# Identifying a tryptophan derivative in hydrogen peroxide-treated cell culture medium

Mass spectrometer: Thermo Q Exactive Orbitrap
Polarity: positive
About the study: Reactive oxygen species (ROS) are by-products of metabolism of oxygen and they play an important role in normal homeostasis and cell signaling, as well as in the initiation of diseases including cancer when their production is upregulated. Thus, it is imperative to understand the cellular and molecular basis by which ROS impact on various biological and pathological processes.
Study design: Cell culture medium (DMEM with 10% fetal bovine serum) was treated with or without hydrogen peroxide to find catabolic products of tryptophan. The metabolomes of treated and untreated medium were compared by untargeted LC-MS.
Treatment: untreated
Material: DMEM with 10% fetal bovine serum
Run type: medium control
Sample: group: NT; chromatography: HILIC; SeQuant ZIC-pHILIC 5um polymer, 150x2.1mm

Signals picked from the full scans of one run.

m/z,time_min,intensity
177.1178,6.81,2.9e4
227.1381,6.81,2.8e4
115.0868,6.83,3.0e5
377.1727,6.83,2.8e5
244.0626,6.83,2.2e5
188.0311,6.83,2.0e5
341.1912,6.83,1.7e5
212.1490,6.83,1.7e5
114.0728,6.83,1.3e5
341.1546,6.83,1.0e5
102.0467,6.83,9.8e4
310.2576,6.83,9.6e4
105.0701,6.83,8.1e4
121.1077,6.83,7.9e4
98.0780,6.83,7.2e4
161.1069,6.83,6.7e4
110.0779,6.83,6.1e4
528.2393,6.83,5.6e4
105.0427,6.83,5.5e4
442.2055,6.83,4.9e4
170.0958,6.83,4.6e4
363.1727,6.83,4.2e4
186.9363,6.83,4.0e4
157.0780,6.83,3.9e4
95.0495,6.83,3.7e4
353.4273,6.83,3.6e4
229.1539,6.83,3.3e4
88.3565,6.83,2.9e4
133.8429,6.83,2.8e4
104.0618,6.83,2.8e4
190.0856,6.86,3.4e5
121.0779,6.86,3.1e5
126.0661,6.86,1.9e5
158.0894,6.86,1.4e5
353.1456,6.86,1.1e5
223.0333,6.86,1.0e5
148.0752,6.86,9.8e4
152.1070,6.86,9.5e4
182.0806,6.86,8.9e4
174.1062,6.86,8.9e4
190.0493,6.86,8.5e4
119.0731,6.86,7.9e4
165.8267,6.86,6.2e4
150.0265,6.86,6.0e4
103.0738,6.86,5.8e4
760.5814,6.86,5.4e4
397.1097,6.86,5.1e4
534.1897,6.86,5.1e4
226.1926,6.86,4.7e4
404.2164,6.86,4.6e4
279.2520,6.86,4.5e4
122.0963,6.86,4.4e4
904.7667,6.86,3.8e4
100.5299,6.86,3.5e4
540.1938,6.86,3.5e4
254.0897,6.86,3.3e4
376.1566,6.86,3.2e4
93.0703,6.88,1.2e5
121.0648,6.88,9.9e4
518.2119,6.88,8.8e4
204.1222,6.88,8.6e4
165.4942,6.88,7.9e4
166.6803,6.88,7.6e4
332.1674,6.88,7.4e4
91.0421,6.88,5.5e4
157.0800,6.88,4.8e4
456.8811,6.88,4.2e4
461.6207,6.88,3.8e4
300.2884,6.88,3.5e4
119.7177,6.88,3.4e4
120.4461,6.88,3.2e4
115.4044,6.88,2.8e4
363.0816,6.90,2.3e5
212.1513,6.90,1.8e5
129.1315,6.90,1.3e5
169.0837,6.90,8.4e4
98.9845,6.90,7.9e4
210.1329,6.90,5.0e4
369.1105,6.90,4.9e4
166.6753,6.90,4.0e4
218.1532,6.90,3.9e4
220.1173,6.90,3.2e4
364.0786,6.92,1.9e5
220.0764,6.92,9.9e4
284.1246,6.92,7.0e4
199.1155,6.92,6.7e4
215.0935,6.92,6.5e4
302.1223,6.92,3.0e4
362.0845,6.94,1.4e5
116.0555,6.94,5.8e4
166.0561,6.94,4.1e4
304.2470,6.94,3.9e4
201.0515,6.96,2.7e5
347.1339,6.96,5.7e4
449.2195,6.96,3.4e4
218.0709,6.96,2.7e4
212.0396,6.98,1.4e5
204.0989,6.98,1.0e5
166.9799,6.98,3.5e4
164.0374,7.00,5.2e4
250.0418,7.00,4.7e4
205.1178,7.00,3.8e4
68.0501,7.00,3.1e4
208.1173,7.00,2.9e4
214.0637,7.02,1.3e5
148.0602,7.02,4.1e4
269.0734,7.02,4.0e4
69.0472,7.02,3.4e4
247.1408,7.04,6.7e4
396.9148,7.04,2.7e4
122.0065,7.09,3.5e4
228.0970,7.11,2.4e5
128.9535,7.11,1.6e5
174.0756,7.11,9.8e4
125.0380,7.11,6.2e4
262.1638,7.11,3.7e4
144.9502,7.11,3.0e4
86.0606,7.13,1.9e5
229.0941,7.13,1.3e5
132.1283,7.13,9.0e4
132.0735,7.20,2.2e5
183.0870,7.20,1.6e5
86.1112,7.20,1.6e5
203.0807,7.20,1.3e5
194.0839,7.20,9.0e4
124.0413,7.20,5.4e4
138.0183,7.20,4.0e4
137.0263,7.20,3.6e4
286.0887,7.20,3.5e4
216.0573,7.20,3.5e4
188.1274,7.22,1.3e5
235.0892,7.22,4.8e4
186.1231,7.22,4.6e4
155.0446,7.22,4.0e4
177.0874,7.24,2.7e5
140.1247,7.24,3.3e4
176.0652,7.26,2.7e5
132.2116,7.26,7.7e4
329.1410,7.26,4.4e4
169.0797,7.26,4.1e4
175.0860,7.26,3.8e4
139.0684,7.26,2.9e4
438.2410,7.28,2.8e4
212.0390,7.30,1.9e5
133.1271,7.30,1.7e5
285.1772,7.30,7.3e4
253.0549,7.30,5.2e4
174.0545,7.30,4.8e4
146.0809,7.30,4.2e4
277.1499,7.30,4.2e4
262.1098,7.30,3.8e4
177.0622,7.30,3.6e4
417.2557,7.30,3.5e4
348.1729,7.30,3.1e4
132.1839,7.34,3.5e5
242.0755,7.34,1.5e5
154.0834,7.34,1.5e5
91.1073,7.34,1.4e5
178.1067,7.34,1.3e5
190.1067,7.34,1.2e5
416.2591,7.34,1.0e5
92.0946,7.34,9.1e4
131.9180,7.34,8.1e4
342.1686,7.34,6.5e4
180.1450,7.34,6.1e4
139.2078,7.34,5.4e4
351.1877,7.34,5.1e4
132.0811,7.34,5.0e4
128.0705,7.34,5.0e4
760.5823,7.34,4.4e4
209.0371,7.34,4.3e4
432.2366,7.34,4.2e4
628.3195,7.34,3.3e4
279.2512,7.34,3.2e4
166.0967,7.34,3.2e4
198.0865,7.34,2.8e4
132.0186,7.36,3.5e5
133.1261,7.36,1.9e5
263.1954,7.36,1.0e5
194.0838,7.36,1.0e5
120.0445,7.36,7.1e4
156.0763,7.36,6.3e4
326.1910,7.36,6.1e4
213.0935,7.36,5.9e4
131.6854,7.36,5.0e4
293.1272,7.36,4.2e4
133.8420,7.36,3.4e4
463.1584,7.36,2.8e4
173.1278,7.38,3.6e5
94.0655,7.38,2.7e5
136.0753,7.38,2.2e5
133.0712,7.38,2.1e5
236.1234,7.38,1.3e5
144.1016,7.38,9.7e4
146.0595,7.38,9.1e4
131.6819,7.38,6.5e4
135.1029,7.38,6.3e4
136.0627,7.38,5.9e4
132.5233,7.38,5.5e4
87.1029,7.38,4.1e4
